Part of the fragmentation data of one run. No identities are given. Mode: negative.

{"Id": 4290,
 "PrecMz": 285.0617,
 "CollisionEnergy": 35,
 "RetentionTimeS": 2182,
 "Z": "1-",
 "productMz": [152.9502],
 "rel_int": [100]}

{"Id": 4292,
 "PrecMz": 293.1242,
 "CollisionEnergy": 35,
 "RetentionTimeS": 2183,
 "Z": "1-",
 "productMz": [130.9745, 112.9210, 173.0354, 118.8879, 100.9368, 88.9817],
 "rel_int": [100, 7, 5, 5, 5, 4]}

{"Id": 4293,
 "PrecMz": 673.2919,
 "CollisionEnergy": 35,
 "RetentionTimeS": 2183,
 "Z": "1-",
 "productMz": [575.1490, 293.1699, 455.2108, 553.0806],
 "rel_int": [100, 84, 8, 6]}

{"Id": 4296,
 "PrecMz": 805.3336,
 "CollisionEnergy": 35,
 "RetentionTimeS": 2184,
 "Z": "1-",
 "productMz": [511.0662, 761.2087, 425.1117, 673.3137, 499.2522, 509.8750, 769.2076, 787.1926, 583.1649, 697.2723],
 "rel_int": [100, 34, 34, 32, 27, 26, 24, 24, 17, 14]}

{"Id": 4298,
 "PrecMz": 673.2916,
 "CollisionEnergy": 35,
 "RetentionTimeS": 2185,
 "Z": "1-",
 "productMz": [293.1292, 575.1704, 552.9908, 455.2488],
 "rel_int": [100, 90, 10, 9]}

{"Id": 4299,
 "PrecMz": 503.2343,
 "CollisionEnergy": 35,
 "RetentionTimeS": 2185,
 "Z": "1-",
 "productMz": [457.2563, 485.2612, 341.0355],
 "rel_int": [100, 11, 3]}

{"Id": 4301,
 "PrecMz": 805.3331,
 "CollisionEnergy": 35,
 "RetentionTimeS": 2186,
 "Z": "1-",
 "productMz": [510.8737, 787.2779, 761.3015, 425.1412, 769.1060, 673.2220, 583.4171, 785.9366, 691.3138, 481.3463],
 "rel_int": [100, 26, 25, 18, 17, 14, 14, 14, 12, 10]}

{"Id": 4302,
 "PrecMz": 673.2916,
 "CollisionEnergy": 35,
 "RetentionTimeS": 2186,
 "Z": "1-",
 "productMz": [576.3223, 575.7213, 456.1261, 554.1168],
 "rel_int": [100, 21, 9, 3]}

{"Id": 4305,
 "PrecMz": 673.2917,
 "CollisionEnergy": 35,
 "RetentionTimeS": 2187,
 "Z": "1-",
 "productMz": [576.1469, 456.1787, 554.1073, 474.0880, 656.1171],
 "rel_int": [100, 14, 8, 3, 3]}

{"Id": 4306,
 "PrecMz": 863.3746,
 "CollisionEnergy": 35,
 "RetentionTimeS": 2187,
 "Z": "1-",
 "productMz": [483.2391, 651.3274, 431.2650, 567.2141, 747.6487, 623.6923, 732.3322, 773.1971, 845.0689, 484.2036],
 "rel_int": [100, 56, 40, 39, 30, 26, 26, 25, 21, 19]}

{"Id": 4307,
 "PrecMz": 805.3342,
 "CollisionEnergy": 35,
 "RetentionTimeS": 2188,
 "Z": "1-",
 "productMz": [511.0729, 673.0786, 761.1154, 425.3582, 787.3694, 785.5064, 690.5450, 717.4893, 293.1992, 629.4557],
 "rel_int": [100, 42, 42, 37, 29, 22, 20, 19, 18, 17]}

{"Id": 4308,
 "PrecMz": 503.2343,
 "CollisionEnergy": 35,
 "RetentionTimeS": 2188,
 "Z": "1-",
 "productMz": [458.2713, 457.1628, 486.2475, 372.0728, 444.0268, 466.1779, 387.2276, 424.1915, 304.2591, 300.2299],
 "rel_int": [100, 26, 20, 9, 8, 8, 8, 7, 6, 6]}

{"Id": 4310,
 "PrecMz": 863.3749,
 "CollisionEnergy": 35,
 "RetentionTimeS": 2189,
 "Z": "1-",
 "productMz": [683.1823, 483.3118, 819.0978, 505.1717, 509.3477, 845.5410, 732.5183, 440.9530, 575.8672, 801.0649],
 "rel_int": [100, 79, 73, 64, 48, 46, 42, 40, 38, 37]}

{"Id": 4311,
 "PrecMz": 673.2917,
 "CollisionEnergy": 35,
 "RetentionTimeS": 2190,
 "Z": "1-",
 "productMz": [576.0991, 455.9932, 553.9769, 656.1136, 628.0745, 537.3229, 630.4045, 455.0219],
 "rel_int": [100, 9, 6, 6, 5, 4, 4, 3]}

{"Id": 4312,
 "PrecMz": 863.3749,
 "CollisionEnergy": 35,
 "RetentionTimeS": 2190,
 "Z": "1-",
 "productMz": [778.2781, 726.0385, 832.8375, 639.2458, 846.2979, 484.3380, 730.3434, 820.5473, 331.7612, 805.4701],
 "rel_int": [100, 27, 20, 18, 17, 16, 14, 13, 12, 10]}

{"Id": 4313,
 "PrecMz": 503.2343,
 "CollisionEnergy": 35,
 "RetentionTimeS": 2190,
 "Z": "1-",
 "productMz": [458.2274, 457.2370, 468.4040, 486.2391, 324.2915, 460.1499, 444.0786, 337.1608, 470.7607, 487.0222],
 "rel_int": [100, 31, 22, 21, 21, 16, 13, 12, 11, 10]}

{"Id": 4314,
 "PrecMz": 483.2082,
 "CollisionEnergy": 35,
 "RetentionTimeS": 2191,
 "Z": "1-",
 "productMz": [466.3416, 308.2235, 424.2776, 352.3589, 307.1776, 175.0881, 156.9829, 351.2104, 448.2992, 404.3197],
 "rel_int": [100, 79, 74, 60, 45, 37, 26, 23, 21, 20]}

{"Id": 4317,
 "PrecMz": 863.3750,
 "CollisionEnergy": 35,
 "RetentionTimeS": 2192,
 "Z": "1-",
 "productMz": [747.1492, 847.1373, 566.3101, 591.0151, 845.0799, 776.9500, 741.2681, 525.3312, 685.3986, 483.5256],
 "rel_int": [100, 77, 67, 58, 56, 50, 50, 46, 40, 34]}

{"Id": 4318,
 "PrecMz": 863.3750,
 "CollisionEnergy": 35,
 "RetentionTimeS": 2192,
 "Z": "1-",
 "productMz": [778.3216, 798.4678, 820.1016, 801.3246, 733.3635, 833.5828, 565.2886, 612.0662, 688.0979, 727.3574],
 "rel_int": [100, 81, 41, 41, 33, 25, 23, 22, 22, 18]}

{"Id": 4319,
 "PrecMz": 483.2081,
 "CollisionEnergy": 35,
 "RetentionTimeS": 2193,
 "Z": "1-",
 "productMz": [466.2161, 352.2567, 308.1587, 307.1375, 424.2885, 351.2212, 465.2834, 423.2462, 175.0168, 160.9950],
 "rel_int": [100, 78, 78, 74, 70, 63, 48, 40, 27, 23]}

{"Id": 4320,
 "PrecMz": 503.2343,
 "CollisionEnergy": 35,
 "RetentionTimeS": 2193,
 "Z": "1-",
 "productMz": [458.3776, 457.4015, 486.1739, 460.1073, 178.9958, 386.0908, 234.0270, 445.3206, 301.1617, 444.3606],
 "rel_int": [100, 50, 31, 23, 9, 9, 9, 8, 8, 8]}

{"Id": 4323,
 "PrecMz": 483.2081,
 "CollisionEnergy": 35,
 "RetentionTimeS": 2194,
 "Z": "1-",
 "productMz": [466.2682, 352.2663, 424.2678, 308.2916, 351.2401, 307.2690, 175.0520, 447.9580, 440.1703, 423.2287],
 "rel_int": [100, 83, 81, 79, 67, 36, 26, 19, 18, 18]}

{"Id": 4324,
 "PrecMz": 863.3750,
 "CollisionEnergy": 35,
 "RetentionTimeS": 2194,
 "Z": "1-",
 "productMz": [778.2468, 820.3260, 484.5154, 732.2928, 846.4932, 804.3152, 747.9532, 798.5486, 841.7210, 799.4103],
 "rel_int": [100, 73, 70, 55, 47, 44, 41, 40, 38, 36]}

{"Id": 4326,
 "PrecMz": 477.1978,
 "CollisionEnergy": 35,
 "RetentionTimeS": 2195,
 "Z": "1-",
 "productMz": [345.1513, 149.0356, 293.1470, 459.0848, 431.2349, 357.0560, 250.9316, 314.1035, 190.9894, 233.0917],
 "rel_int": [100, 97, 82, 69, 60, 57, 48, 47, 46, 39]}

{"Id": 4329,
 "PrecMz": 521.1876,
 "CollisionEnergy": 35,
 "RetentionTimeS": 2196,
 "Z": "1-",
 "productMz": [503.1456, 345.1195, 183.0587, 157.0163, 174.9885, 461.2338, 485.1741, 405.2106, 161.0437, 341.3083],
 "rel_int": [100, 90, 62, 36, 30, 26, 22, 12, 12, 11]}

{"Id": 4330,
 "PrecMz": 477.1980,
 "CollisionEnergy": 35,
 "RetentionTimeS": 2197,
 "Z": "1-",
 "productMz": [345.1355, 148.9877, 293.0963, 191.0575, 344.1908, 431.1898, 357.2318, 459.2075, 314.9753, 311.1745],
 "rel_int": [100, 99, 67, 66, 63, 62, 49, 42, 34, 32]}

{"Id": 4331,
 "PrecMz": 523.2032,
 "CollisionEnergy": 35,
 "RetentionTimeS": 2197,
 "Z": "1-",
 "productMz": [479.2940, 507.1558, 478.6871, 363.1948],
 "rel_int": [100, 14, 9, 6]}

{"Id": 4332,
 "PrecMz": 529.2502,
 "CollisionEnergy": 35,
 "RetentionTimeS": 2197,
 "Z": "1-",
 "productMz": [483.2823, 511.1702, 431.1745],
 "rel_int": [100, 7, 4]}

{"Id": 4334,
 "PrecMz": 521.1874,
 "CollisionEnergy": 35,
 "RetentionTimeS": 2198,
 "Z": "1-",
 "productMz": [503.1417, 345.1890, 183.1046, 175.0077, 461.2645, 156.9877, 485.2484, 161.0567, 404.9999, 337.1303],
 "rel_int": [100, 99, 63, 40, 37, 33, 23, 20, 12, 9]}

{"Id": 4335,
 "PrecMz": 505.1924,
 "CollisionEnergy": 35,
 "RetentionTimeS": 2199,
 "productMz": [459.1768, 487.1864, 445.2210, 301.0907, 469.2235],
 "rel_int": [100, 9, 7, 3, 3]}

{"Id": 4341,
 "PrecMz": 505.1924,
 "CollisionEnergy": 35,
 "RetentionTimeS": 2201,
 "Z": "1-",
 "productMz": [459.2106, 487.3192, 445.2578, 193.0878],
 "rel_int": [100, 10, 5, 4]}

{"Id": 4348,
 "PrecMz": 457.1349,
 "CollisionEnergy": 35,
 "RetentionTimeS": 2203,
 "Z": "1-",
 "productMz": [162.9844, 325.1551, 205.0792, 161.1241, 307.1330],
 "rel_int": [100, 19, 12, 4, 3]}

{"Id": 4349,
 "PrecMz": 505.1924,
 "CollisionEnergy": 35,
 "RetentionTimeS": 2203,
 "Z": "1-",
 "productMz": [459.1583, 487.2540],
 "rel_int": [100, 4]}

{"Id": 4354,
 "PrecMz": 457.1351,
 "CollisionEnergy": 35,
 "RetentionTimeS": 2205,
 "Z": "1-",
 "productMz": [163.0401, 325.1508, 204.9818, 161.0396, 281.1394, 439.1925, 413.1399],
 "rel_int": [100, 18, 15, 6, 3, 3, 3]}

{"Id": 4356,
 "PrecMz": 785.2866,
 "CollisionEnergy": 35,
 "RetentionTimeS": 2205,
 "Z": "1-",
 "productMz": [325.0530, 459.1717],
 "rel_int": [100, 41]}

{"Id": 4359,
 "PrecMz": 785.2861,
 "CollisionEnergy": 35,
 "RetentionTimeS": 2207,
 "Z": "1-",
 "productMz": [325.1184, 459.1503],
 "rel_int": [100, 45]}

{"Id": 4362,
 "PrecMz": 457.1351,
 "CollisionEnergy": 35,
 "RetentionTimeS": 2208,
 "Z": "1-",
 "productMz": [162.9894, 325.0895, 204.9789, 161.0415, 413.2992],
 "rel_int": [100, 11, 11, 4, 4]}

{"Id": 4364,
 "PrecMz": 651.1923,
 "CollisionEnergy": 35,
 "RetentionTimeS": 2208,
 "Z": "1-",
 "productMz": [325.0381],
 "rel_int": [100]}

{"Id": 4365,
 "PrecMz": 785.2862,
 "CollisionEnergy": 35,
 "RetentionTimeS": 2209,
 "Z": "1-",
 "productMz": [325.0816, 459.1462],
 "rel_int": [100, 43]}

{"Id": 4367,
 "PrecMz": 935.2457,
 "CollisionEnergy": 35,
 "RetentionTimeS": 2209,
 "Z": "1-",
 "productMz": [661.2620, 804.9442, 917.3168, 447.5773],
 "rel_int": [100, 84, 52, 50]}

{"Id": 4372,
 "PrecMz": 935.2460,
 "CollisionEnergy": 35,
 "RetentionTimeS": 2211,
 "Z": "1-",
 "productMz": [393.0325, 759.3284, 743.1332, 609.4661],
 "rel_int": [100, 70, 69, 55]}

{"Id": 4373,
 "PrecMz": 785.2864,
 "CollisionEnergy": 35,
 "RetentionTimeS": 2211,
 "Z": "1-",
 "productMz": [325.0908, 460.2233, 326.2296, 459.1288, 413.2263, 543.8386, 592.2451],
 "rel_int": [100, 68, 63, 49, 5, 4, 3]}

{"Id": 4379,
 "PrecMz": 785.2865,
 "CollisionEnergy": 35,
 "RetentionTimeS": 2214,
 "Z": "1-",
 "productMz": [325.0487, 326.1985, 460.2986, 459.4255, 768.5475, 706.2673, 621.7159, 498.1666, 620.2578, 663.3994],
 "rel_int": [100, 97, 68, 39, 26, 22, 14, 9, 9, 8]}

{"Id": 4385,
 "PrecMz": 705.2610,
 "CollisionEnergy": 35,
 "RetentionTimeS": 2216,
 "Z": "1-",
 "productMz": [379.1604, 541.1110, 375.9736, 377.1495, 540.1701, 277.0332, 542.4360, 543.0746, 687.4059, 359.0817],
 "rel_int": [100, 37, 25, 25, 24, 6, 5, 5, 5, 4]}

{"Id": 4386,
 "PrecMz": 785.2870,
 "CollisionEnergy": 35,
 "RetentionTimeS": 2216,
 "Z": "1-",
 "productMz": [326.2871, 325.2393, 460.3466, 285.9762, 726.1888],
 "rel_int": [100, 83, 16, 14, 13]}

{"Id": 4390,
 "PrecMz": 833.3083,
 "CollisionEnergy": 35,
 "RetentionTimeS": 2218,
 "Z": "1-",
 "productMz": [507.1620, 325.1534, 481.4438, 669.3472, 815.6255, 657.4513, 538.8784, 814.9507, 743.3456, 711.2821],
 "rel_int": [100, 67, 22, 16, 15, 10, 9, 9, 7, 7]}

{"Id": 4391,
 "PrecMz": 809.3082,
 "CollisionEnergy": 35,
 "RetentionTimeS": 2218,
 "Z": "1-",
 "productMz": [483.0907, 791.2309, 647.1249, 645.4327, 457.3098, 671.4236, 325.0540, 445.0076, 492.8773, 719.2167],
 "rel_int": [100, 32, 23, 22, 14, 14, 14, 11, 11, 9]}

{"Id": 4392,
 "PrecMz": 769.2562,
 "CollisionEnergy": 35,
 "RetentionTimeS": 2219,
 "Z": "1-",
 "productMz": [751.4268, 750.7229, 649.2820, 625.0936, 687.3610, 431.2491, 653.3484, 679.4042, 639.2440, 669.1413],
 "rel_int": [100, 59, 45, 43, 36, 30, 29, 26, 26, 25]}

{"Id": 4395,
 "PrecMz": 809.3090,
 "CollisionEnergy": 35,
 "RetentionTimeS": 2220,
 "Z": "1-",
 "productMz": [483.2491, 791.2399, 324.6669, 351.2760, 309.1062, 321.2946, 661.2912, 747.3153, 773.2091, 675.3898],
 "rel_int": [100, 21, 15, 11, 10, 9, 9, 7, 7, 7]}

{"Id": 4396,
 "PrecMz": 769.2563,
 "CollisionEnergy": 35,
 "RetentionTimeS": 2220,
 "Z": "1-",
 "productMz": [751.1433, 589.1854, 653.1081, 593.4103, 325.0487, 431.2181, 649.3849, 635.5441, 563.1684, 592.4955],
 "rel_int": [100, 34, 34, 32, 30, 25, 23, 17, 17, 14]}

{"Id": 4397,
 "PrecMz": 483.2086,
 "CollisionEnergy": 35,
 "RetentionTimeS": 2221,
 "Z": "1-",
 "productMz": [307.2445, 423.3015, 465.2024, 174.9209, 447.2929, 157.0464, 160.9715, 403.3484, 365.3840, 339.2790],
 "rel_int": [100, 68, 57, 22, 20, 18, 14, 12, 11, 7]}

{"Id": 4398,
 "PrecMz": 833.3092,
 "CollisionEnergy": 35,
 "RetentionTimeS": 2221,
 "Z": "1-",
 "productMz": [507.2714, 325.1276, 669.2245, 506.4888, 815.4936, 657.5905, 285.1840, 789.2420, 463.4151, 360.9681],
 "rel_int": [100, 70, 32, 27, 16, 13, 13, 9, 8, 8]}

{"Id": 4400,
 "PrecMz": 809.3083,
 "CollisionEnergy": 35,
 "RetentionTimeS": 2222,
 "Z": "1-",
 "productMz": [483.2706, 324.9068, 326.1344, 629.1605, 765.0868, 561.0370, 373.1916, 775.3669, 791.1605, 309.3287],
 "rel_int": [100, 37, 25, 23, 19, 18, 15, 15, 13, 11]}

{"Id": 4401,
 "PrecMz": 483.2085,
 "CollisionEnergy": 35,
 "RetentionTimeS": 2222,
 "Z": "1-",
 "productMz": [307.2764, 423.2857, 465.3062, 157.0267, 175.0412, 161.0829, 447.1782, 403.2440, 365.3461, 377.3686],
 "rel_int": [100, 92, 92, 26, 25, 22, 19, 16, 12, 6]}

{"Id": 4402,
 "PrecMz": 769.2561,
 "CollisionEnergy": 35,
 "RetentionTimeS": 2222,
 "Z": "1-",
 "productMz": [751.2884, 325.2798, 653.1211, 723.2371, 443.1775, 430.7012, 649.2844, 592.4988, 363.1525, 311.2173],
 "rel_int": [100, 37, 27, 22, 18, 16, 14, 14, 11, 9]}

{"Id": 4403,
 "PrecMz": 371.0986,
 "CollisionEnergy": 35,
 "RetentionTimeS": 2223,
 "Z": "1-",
 "productMz": [163.0367, 311.3009, 167.1566, 312.1187, 325.1665, 356.2210, 284.1177, 353.1869],
 "rel_int": [100, 77, 62, 42, 40, 38, 26, 22]}

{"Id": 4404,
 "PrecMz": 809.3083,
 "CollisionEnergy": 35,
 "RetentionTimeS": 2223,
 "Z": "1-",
 "productMz": [765.8867, 309.1022, 484.3064, 483.3644, 326.1190, 361.4196, 792.3012, 727.8178, 275.0062, 672.1851],
 "rel_int": [100, 82, 76, 75, 68, 63, 52, 50, 41, 41]}

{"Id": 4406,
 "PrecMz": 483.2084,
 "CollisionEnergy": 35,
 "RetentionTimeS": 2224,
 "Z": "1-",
 "productMz": [465.2830, 307.2908, 423.2234, 174.9350, 365.2955, 447.3417, 160.9325, 421.2840, 156.9689, 439.0653],
 "rel_int": [100, 74, 60, 33, 19, 19, 16, 13, 11, 11]}

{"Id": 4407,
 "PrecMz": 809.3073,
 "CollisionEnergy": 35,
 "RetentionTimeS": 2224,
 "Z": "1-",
 "productMz": [483.3156, 766.4765, 645.5430, 547.3301, 325.0338, 719.4045, 538.0361, 792.0187, 648.4570, 720.5723],
 "rel_int": [100, 69, 53, 49, 47, 46, 43, 40, 33, 30]}

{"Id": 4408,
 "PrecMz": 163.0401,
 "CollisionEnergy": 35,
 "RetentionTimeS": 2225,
 "productMz": [118.9883],
 "rel_int": [100]}

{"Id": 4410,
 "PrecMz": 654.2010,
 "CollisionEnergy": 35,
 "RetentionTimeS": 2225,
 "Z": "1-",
 "productMz": [326.3624, 327.2028, 328.1024, 325.1859, 594.4779, 563.9155, 478.3485, 517.1182, 591.3589, 635.6611],
 "rel_int": [100, 59, 55, 41, 13, 12, 8, 7, 7, 7]}

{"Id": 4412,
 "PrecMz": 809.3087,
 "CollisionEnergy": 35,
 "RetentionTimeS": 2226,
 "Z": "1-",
 "productMz": [484.5461, 483.1914, 792.1893, 325.1188, 634.0422, 766.3441, 672.1190, 710.3936, 724.0892, 630.3158],
 "rel_int": [100, 77, 46, 41, 27, 26, 24, 23, 22, 21]}

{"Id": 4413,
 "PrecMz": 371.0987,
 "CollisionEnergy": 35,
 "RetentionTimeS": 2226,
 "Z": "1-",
 "productMz": [325.0039, 313.2233, 167.2067, 327.1173, 257.2326],
 "rel_int": [100, 35, 31, 20, 18]}

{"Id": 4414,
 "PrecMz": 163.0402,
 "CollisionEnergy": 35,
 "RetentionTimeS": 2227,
 "productMz": [118.9822],
 "rel_int": [100]}

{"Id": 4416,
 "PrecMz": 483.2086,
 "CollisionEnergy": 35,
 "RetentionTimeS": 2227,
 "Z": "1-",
 "productMz": [466.2538, 424.3441, 308.2155, 307.1484, 423.4405, 175.0721, 448.3230, 404.0000, 156.9127, 366.4081],
 "rel_int": [100, 98, 86, 46, 38, 36, 27, 22, 20, 17]}

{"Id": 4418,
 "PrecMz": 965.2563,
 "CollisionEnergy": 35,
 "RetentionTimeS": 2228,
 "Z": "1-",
 "productMz": [519.2183, 941.0569],
 "rel_int": [100, 26]}

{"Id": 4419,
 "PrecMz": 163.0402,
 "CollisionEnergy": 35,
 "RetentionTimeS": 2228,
 "productMz": [118.9639],
 "rel_int": [100]}

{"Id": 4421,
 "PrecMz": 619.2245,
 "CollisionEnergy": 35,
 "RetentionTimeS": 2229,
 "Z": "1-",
 "productMz": [559.3409, 531.6790, 293.0173, 601.4803, 475.4742],
 "rel_int": [100, 97, 69, 58, 41]}

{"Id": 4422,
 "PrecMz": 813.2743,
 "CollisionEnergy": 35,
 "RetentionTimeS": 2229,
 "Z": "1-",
 "productMz": [487.2324, 609.2681, 651.2368, 697.5356],
 "rel_int": [100, 7, 4, 3]}

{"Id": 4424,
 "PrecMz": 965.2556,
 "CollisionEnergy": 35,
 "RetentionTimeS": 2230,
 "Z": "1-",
 "productMz": [665.2955, 921.3460, 477.1599, 920.7430, 744.4538, 929.7474, 569.2703, 789.5358, 639.5582],
 "rel_int": [100, 100, 91, 87, 77, 74, 60, 51, 46]}

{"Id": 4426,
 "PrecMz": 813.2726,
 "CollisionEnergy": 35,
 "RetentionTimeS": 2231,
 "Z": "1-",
 "productMz": [487.1655, 609.1900, 651.1822],
 "rel_int": [100, 4, 4]}

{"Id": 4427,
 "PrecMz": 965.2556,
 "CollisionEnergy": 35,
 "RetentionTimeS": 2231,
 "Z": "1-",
 "productMz": [640.2835, 639.2199, 478.2828, 477.2259, 650.3528, 922.6110, 358.2222, 298.2633, 906.3735, 488.0966],
 "rel_int": [100, 78, 78, 29, 13, 10, 8, 8, 6, 6]}

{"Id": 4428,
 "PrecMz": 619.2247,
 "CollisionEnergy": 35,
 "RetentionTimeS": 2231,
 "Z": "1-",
 "productMz": [601.3333, 559.2207, 475.2910, 457.1224, 471.0677, 429.6512, 303.2081],
 "rel_int": [100, 44, 32, 23, 16, 16, 15]}

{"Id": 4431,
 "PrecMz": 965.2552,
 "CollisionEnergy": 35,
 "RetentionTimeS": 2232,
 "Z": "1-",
 "productMz": [477.3212, 638.9197, 639.7258, 719.0665, 671.2771, 613.3452, 293.1721, 521.2332, 799.4139, 905.1526],
 "rel_int": [100, 78, 50, 40, 32, 27, 26, 24, 20, 19]}

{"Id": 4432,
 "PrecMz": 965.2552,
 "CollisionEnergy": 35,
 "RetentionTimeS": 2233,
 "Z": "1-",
 "productMz": [640.3415, 477.2064, 478.1508, 639.0874, 398.9182, 803.4627, 520.0903, 674.5966, 315.2182, 846.1699],
 "rel_int": [100, 70, 54, 51, 8, 6, 5, 4, 4, 4]}

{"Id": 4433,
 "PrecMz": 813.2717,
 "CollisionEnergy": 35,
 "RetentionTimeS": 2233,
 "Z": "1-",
 "productMz": [487.2835, 609.1756, 651.2519, 485.9839],
 "rel_int": [100, 8, 4, 3]}

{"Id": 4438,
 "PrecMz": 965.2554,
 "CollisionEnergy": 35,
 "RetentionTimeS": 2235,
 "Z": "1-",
 "productMz": [477.1987, 640.0891, 639.1830, 478.1814, 839.8810, 640.6946, 890.5191, 671.2438, 357.2992, 947.3359],
 "rel_int": [100, 82, 59, 35, 8, 4, 4, 4, 4, 3]}

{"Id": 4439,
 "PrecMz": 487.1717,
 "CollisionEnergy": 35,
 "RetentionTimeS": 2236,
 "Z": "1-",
 "productMz": [307.1517, 191.0393, 204.9613, 469.2765, 325.3026, 163.1320, 176.9724, 221.1850, 459.2342, 306.2716],
 "rel_int": [100, 77, 33, 22, 18, 14, 9, 8, 8, 8]}

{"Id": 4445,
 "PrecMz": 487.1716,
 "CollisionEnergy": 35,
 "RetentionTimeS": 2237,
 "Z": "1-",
 "productMz": [307.0927, 191.0515, 205.1896, 469.2618, 325.1987, 163.1003, 221.0767, 459.1399, 177.0874, 148.0658],
 "rel_int": [100, 87, 32, 27, 17, 14, 10, 8, 7, 4]}

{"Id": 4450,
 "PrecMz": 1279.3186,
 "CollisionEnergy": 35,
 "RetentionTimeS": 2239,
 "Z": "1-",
 "productMz": [931.3395, 1260.7949, 1114.9132, 1117.2308],
 "rel_int": [100, 29, 20, 12]}

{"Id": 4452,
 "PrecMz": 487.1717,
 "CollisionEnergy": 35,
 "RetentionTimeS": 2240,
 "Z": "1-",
 "productMz": [307.2819, 191.1024, 205.1386, 469.2125, 306.6654, 325.2122, 163.1127, 459.3803, 221.1448, 177.2133],
 "rel_int": [100, 89, 38, 28, 24, 18, 15, 12, 12, 10]}

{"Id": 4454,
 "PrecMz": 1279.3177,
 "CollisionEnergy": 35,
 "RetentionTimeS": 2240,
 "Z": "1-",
 "productMz": [931.2549, 1237.9231, 805.3746, 930.5042, 950.3081, 825.0878, 1218.0994],
 "rel_int": [100, 84, 47, 44, 34, 31, 25]}

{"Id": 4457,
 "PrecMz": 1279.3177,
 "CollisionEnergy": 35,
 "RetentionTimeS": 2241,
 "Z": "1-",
 "productMz": [931.1760, 640.3394, 932.2407, 1075.8921, 1058.4194, 1059.8512, 916.1147, 507.1361, 795.5287, 938.3699],
 "rel_int": [100, 39, 36, 33, 24, 21, 20, 14, 12, 12]}

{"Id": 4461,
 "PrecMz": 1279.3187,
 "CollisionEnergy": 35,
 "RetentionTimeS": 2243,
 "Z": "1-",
 "productMz": [1246.9873, 727.2294, 931.3044, 1129.1740, 1117.0684, 611.4390, 689.9280, 1075.3848, 1258.1525, 993.1703],
 "rel_int": [100, 43, 41, 40, 39, 37, 35, 31, 24, 23]}

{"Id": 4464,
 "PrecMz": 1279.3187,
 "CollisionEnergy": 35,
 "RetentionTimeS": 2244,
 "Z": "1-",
 "productMz": [931.0825, 932.2504, 1258.9465, 1261.5977, 1218.5200, 1075.3900, 784.3060, 934.4626, 614.2620, 727.0942],
 "rel_int": [100, 58, 56, 30, 29, 23, 18, 15, 13, 13]}

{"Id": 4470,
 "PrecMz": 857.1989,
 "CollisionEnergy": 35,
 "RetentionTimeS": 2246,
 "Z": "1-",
 "productMz": [813.1347, 609.0414],
 "rel_int": [100, 16]}

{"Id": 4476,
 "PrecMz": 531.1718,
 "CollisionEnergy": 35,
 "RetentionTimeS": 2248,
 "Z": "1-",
 "productMz": [487.1232, 473.1564, 413.2159, 431.1487, 512.9998],
 "rel_int": [100, 47, 16, 14, 13]}

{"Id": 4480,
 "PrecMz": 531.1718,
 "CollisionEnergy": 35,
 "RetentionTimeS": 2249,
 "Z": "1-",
 "productMz": [487.0573, 473.0932, 413.1956, 431.1859, 513.1119],
 "rel_int": [100, 39, 15, 15, 14]}

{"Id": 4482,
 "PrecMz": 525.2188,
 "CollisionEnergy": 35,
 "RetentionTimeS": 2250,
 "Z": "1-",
 "productMz": [507.2293, 479.2997, 345.2381, 363.2736, 465.2048, 489.3572, 349.1516, 405.2498, 505.3232, 289.0331],
 "rel_int": [100, 73, 62, 15, 13, 12, 11, 8, 7, 7]}

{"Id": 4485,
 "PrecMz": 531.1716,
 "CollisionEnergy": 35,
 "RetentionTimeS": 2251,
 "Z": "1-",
 "productMz": [487.1053, 473.1052, 413.2184, 513.1378, 431.1681],
 "rel_int": [100, 26, 13, 12, 11]}

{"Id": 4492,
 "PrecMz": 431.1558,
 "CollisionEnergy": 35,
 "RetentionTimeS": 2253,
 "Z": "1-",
 "productMz": [137.0045, 179.0534, 299.0580, 387.3125, 311.1654, 191.0823, 315.1934, 293.0703, 269.0151, 413.1635],
 "rel_int": [100, 21, 20, 17, 15, 8, 8, 8, 6, 6]}

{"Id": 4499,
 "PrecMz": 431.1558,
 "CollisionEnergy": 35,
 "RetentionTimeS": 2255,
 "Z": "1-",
 "productMz": [137.0465, 299.1653, 179.1314, 387.3968, 311.1740, 293.0820],
 "rel_int": [100, 28, 9, 8, 4, 4]}

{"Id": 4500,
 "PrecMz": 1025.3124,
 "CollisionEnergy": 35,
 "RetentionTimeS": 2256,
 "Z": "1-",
 "productMz": [895.6202, 1003.1139, 1006.9292, 537.0969, 847.3989, 563.1367],
 "rel_int": [100, 99, 92, 73, 51, 43]}

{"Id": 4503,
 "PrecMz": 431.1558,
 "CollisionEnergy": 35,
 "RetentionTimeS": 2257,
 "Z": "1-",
 "productMz": [136.9493, 386.8892, 149.0436, 165.1489, 299.0615, 179.0790, 311.0540, 269.2813, 293.1948, 191.0901],
 "rel_int": [100, 17, 11, 11, 10, 10, 8, 8, 8, 8]}

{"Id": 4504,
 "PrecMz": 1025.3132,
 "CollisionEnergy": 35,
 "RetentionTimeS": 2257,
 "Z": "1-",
 "productMz": [909.4497, 1007.4724, 455.3606, 563.3718, 697.0229, 939.4421],
 "rel_int": [100, 73, 53, 50, 40, 22]}

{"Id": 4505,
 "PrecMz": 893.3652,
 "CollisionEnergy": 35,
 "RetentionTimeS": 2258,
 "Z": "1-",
 "productMz": [487.0872, 849.2566, 430.8486, 875.1969, 387.3734, 771.2693, 413.1843, 459.2805, 461.1483, 681.2957],
 "rel_int": [100, 81, 69, 65, 59, 58, 40, 29, 27, 25]}

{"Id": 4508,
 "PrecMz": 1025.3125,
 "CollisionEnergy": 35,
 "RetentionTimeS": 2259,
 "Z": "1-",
 "productMz": [921.1672, 945.3331, 382.9708, 1007.4695],
 "rel_int": [100, 79, 72, 59]}

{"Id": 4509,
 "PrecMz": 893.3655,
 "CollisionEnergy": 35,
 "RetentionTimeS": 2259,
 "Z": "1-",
 "productMz": [430.9420, 875.1995, 486.9134, 461.2729, 531.0189, 771.1380, 483.5652, 717.3943, 477.2742, 639.1635],
 "rel_int": [100, 63, 47, 35, 29, 12, 11, 11, 11, 10]}

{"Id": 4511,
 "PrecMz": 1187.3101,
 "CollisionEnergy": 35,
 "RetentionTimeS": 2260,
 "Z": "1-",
 "productMz": [1125.5508],
 "rel_int": [100]}

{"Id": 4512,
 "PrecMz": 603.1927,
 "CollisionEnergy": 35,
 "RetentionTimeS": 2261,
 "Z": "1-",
 "productMz": [431.2606, 413.2040, 585.1726, 465.1892],
 "rel_int": [100, 16, 14, 4]}

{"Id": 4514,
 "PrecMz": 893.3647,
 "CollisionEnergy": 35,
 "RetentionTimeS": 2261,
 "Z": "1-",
 "productMz": [430.8561, 875.2086, 413.1899, 387.0200, 531.0289, 555.3403, 692.2076, 486.8309, 874.2605, 765.1431],
 "rel_int": [100, 94, 70, 51, 50, 43, 36, 35, 25, 25]}

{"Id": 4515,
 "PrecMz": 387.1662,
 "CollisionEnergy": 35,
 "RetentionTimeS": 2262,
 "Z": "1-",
 "productMz": [327.0703, 345.0798, 182.9929, 224.9165, 341.1846, 162.9952, 165.1416, 223.0875, 343.1287, 112.9537],
 "rel_int": [100, 54, 46, 44, 21, 20, 18, 15, 14, 11]}

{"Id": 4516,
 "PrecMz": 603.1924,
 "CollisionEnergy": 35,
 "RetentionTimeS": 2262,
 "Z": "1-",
 "productMz": [431.1627, 585.3526, 413.2507, 465.2767],
 "rel_int": [100, 13, 13, 4]}

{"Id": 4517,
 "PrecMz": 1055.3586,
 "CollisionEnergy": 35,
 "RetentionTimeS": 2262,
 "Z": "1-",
 "productMz": [1037.7050, 599.2946, 933.1367],
 "rel_int": [100, 41, 15]}

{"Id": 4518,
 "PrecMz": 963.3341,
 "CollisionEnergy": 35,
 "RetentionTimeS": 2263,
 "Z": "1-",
 "productMz": [617.1121, 919.1923, 877.3625],
 "rel_int": [100, 14, 14]}

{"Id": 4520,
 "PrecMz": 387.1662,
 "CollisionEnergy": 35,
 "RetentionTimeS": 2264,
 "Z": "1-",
 "productMz": [163.1227, 224.9423, 268.1383, 345.3373, 340.9747, 327.1997, 307.1339, 366.9231, 165.2073, 148.8949],
 "rel_int": [100, 36, 29, 28, 18, 16, 13, 12, 10, 10]}

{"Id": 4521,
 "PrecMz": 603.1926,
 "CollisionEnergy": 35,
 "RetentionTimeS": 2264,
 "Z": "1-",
 "productMz": [431.2202, 585.1396, 413.1705, 465.2516],
 "rel_int": [100, 17, 13, 4]}

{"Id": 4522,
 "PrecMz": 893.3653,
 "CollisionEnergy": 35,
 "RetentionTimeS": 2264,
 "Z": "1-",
 "productMz": [732.0289, 514.2490, 482.0133, 832.5737, 855.3068, 850.2559, 847.7615, 462.2318, 663.1785, 849.0802],
 "rel_int": [100, 69, 62, 57, 56, 53, 53, 50, 48, 47]}

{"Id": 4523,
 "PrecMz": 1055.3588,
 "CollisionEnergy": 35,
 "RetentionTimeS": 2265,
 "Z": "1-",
 "productMz": [1019.4319, 878.6437, 877.7401, 1010.9065, 617.2441, 1037.5867, 1036.9651],
 "rel_int": [100, 82, 69, 67, 38, 23, 23]}

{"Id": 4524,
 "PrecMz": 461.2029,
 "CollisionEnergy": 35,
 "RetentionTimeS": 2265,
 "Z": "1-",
 "productMz": [292.9823, 294.1664, 233.0277, 234.0720, 444.2752, 149.0298, 191.0277, 299.0751, 443.2184, 192.1117],
 "rel_int": [100, 79, 43, 19, 15, 14, 12, 11, 5, 5]}

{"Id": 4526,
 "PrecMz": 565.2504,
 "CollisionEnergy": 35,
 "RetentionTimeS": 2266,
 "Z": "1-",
 "productMz": [519.2605, 402.2212, 547.2765, 403.1444],
 "rel_int": [100, 7, 4, 3]}

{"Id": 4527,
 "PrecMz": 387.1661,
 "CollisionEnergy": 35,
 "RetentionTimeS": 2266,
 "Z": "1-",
 "productMz": [163.1711, 369.2317, 343.3183, 327.3318, 225.1144, 345.2203, 208.9680, 183.1630, 341.3690, 372.1563],
 "rel_int": [100, 53, 43, 40, 32, 28, 24, 15, 15, 15]}

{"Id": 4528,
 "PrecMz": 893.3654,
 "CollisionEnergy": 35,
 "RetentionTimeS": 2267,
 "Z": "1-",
 "productMz": [850.0017, 430.8632, 462.4309, 461.2256, 387.9388, 717.3129, 455.3093, 718.2377, 740.8755, 863.6021],
 "rel_int": [100, 45, 37, 37, 30, 29, 27, 27, 26, 24]}

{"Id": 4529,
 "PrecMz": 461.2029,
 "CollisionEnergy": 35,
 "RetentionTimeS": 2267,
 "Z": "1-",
 "productMz": [293.0396, 294.1079, 233.0919, 444.2836, 191.0768, 234.1490, 148.8353, 443.2652, 160.9327, 192.1111],
 "rel_int": [100, 53, 32, 13, 13, 12, 12, 7, 5, 4]}

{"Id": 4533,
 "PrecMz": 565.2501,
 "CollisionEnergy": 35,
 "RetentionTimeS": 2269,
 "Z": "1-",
 "productMz": [519.2165, 402.2037],
 "rel_int": [100, 6]}

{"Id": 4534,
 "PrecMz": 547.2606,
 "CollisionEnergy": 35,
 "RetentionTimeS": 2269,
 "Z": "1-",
 "productMz": [501.2782, 457.2592, 385.0665, 529.1592, 503.3276, 427.1938, 487.1392, 415.2516],
 "rel_int": [100, 22, 20, 12, 11, 11, 6, 5]}

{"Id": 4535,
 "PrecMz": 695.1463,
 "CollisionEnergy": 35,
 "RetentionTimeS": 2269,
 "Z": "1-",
 "productMz": [651.2054, 650.4803, 489.1957, 519.2757],
 "rel_int": [100, 18, 9, 5]}

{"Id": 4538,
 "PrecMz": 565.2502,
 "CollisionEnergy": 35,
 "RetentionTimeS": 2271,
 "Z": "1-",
 "productMz": [519.2234, 402.1666],
 "rel_int": [100, 3]}

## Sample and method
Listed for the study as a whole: Petroselinum crispum, blank sample
Mass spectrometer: LTQ-FT (Thermo Fisher Scientific)
Run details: treatment: greenhouse grown, 15N labeled; organism: Petroselinum crispum; cultivar: Paramount; tissue: shoot
Data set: LC-MS analysis of parsley
Accession: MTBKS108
